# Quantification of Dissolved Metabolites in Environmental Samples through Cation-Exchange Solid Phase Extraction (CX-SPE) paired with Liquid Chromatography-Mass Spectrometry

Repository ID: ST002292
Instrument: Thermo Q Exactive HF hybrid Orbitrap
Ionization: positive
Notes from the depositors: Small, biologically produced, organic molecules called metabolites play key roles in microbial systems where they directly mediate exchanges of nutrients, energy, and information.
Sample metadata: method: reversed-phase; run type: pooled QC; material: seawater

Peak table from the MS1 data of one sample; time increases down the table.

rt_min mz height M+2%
6.45 283.275 5.6e4 -
6.45 99.014 5.2e4 -
6.45 206.152 4.5e5 -
6.45 183.522 1.3e5 -
6.45 137.988 9.3e4 -
6.45 183.139 4.9e4 -
6.45 181.072 4.6e4 -
6.46 225.196 3.4e5 -
6.46 152.995 2.7e5 -
6.46 193.615 1.7e5 -
6.46 309.149 1.2e5 -
6.46 350.175 6.0e4 -
6.46 99.988 5.8e4 -
6.46 187.115 5.1e4 -
6.46 113.017 4.7e4 -
6.46 102.533 3.3e5 -
6.46 156.991 2.1e5 -
6.46 195.994 1.1e5 -
6.46 114.039 8.7e4 -
6.46 141.983 5.8e4 -
6.46 111.538 5.3e4 -
6.46 250.090 5.3e4 -
6.46 183.936 4.9e4 -
6.47 178.991 8.5e4 -
6.47 112.037 6.0e4 -
6.47 357.189 5.2e4 -
6.47 185.023 2.3e5 -
6.47 125.038 1.6e5 -
6.48 167.548 1.6e5 -
6.48 146.039 6.0e4 -
6.48 152.039 4.8e4 -
6.48 108.023 4.8e4 -
6.48 190.979 3.2e5 -
6.48 103.038 1.1e5 -
6.48 209.077 9.4e4 -
6.49 234.170 9.6e4 -
6.50 251.070 5.2e4 -
6.51 102.092 2.7e5 -
6.51 165.983 5.5e4 -
6.51 254.081 5.1e4 -
6.51 232.097 4.8e4 -
6.52 141.983 4.7e4 -
6.52 356.186 1.7e5 -
6.53 188.563 3.9e5 -
6.53 112.018 2.1e5 -
6.53 189.091 9.0e4 -
6.53 253.086 6.6e4 -
6.53 165.091 1.2e5 -
6.53 271.097 5.4e4 -
6.53 193.086 4.8e4 -
6.54 163.075 1.4e5 -
6.54 305.207 1.1e5 -
6.54 240.069 5.8e4 -
6.56 273.058 5.8e4 -
6.57 209.100 4.9e4 -
6.58 204.102 9.4e4 -
6.58 141.983 4.8e4 -
6.58 111.522 4.6e4 -
6.59 102.092 2.3e5 -
6.59 438.083 1.5e5 -
6.60 153.033 1.0e5 -
6.60 141.983 5.0e4 -
6.60 447.347 1.1e5 -
6.60 227.107 9.8e4 -
6.60 272.165 5.0e4 -
6.61 102.092 2.6e5 -
6.61 159.081 6.4e4 -
6.61 330.264 5.1e4 -
6.62 230.085 1.5e5 -
6.62 382.057 5.7e4 -
6.64 156.991 1.8e5 -
6.65 193.068 6.2e4 -
6.65 180.138 9.8e4 -
6.66 173.165 1.9e5 -
6.66 199.988 4.2e5 -
6.66 187.126 2.8e5 -
6.67 176.107 8.8e4 -
6.67 200.165 5.8e4 -
6.67 215.070 4.8e4 -
6.68 188.563 3.4e5 -
6.68 209.100 8.2e4 -
6.71 194.064 2.0e5 -
6.71 229.032 3.7e5 -
6.71 198.055 7.4e4 -
6.71 111.522 4.6e4 -
6.72 188.107 8.2e4 -
6.72 447.347 1.1e5 -
6.72 141.983 4.6e4 -
6.74 163.112 7.0e4 -
6.74 231.102 8.6e4 -
6.75 283.097 7.0e4 -
6.75 141.983 5.1e4 -
6.75 210.185 1.9e5 -
6.75 278.910 7.8e4 -
6.75 222.507 6.0e4 -
6.78 260.149 1.7e5 -
6.79 200.107 5.0e4 -
6.79 192.138 4.8e4 -
6.80 447.347 1.4e5 -
6.80 309.254 5.4e4 -
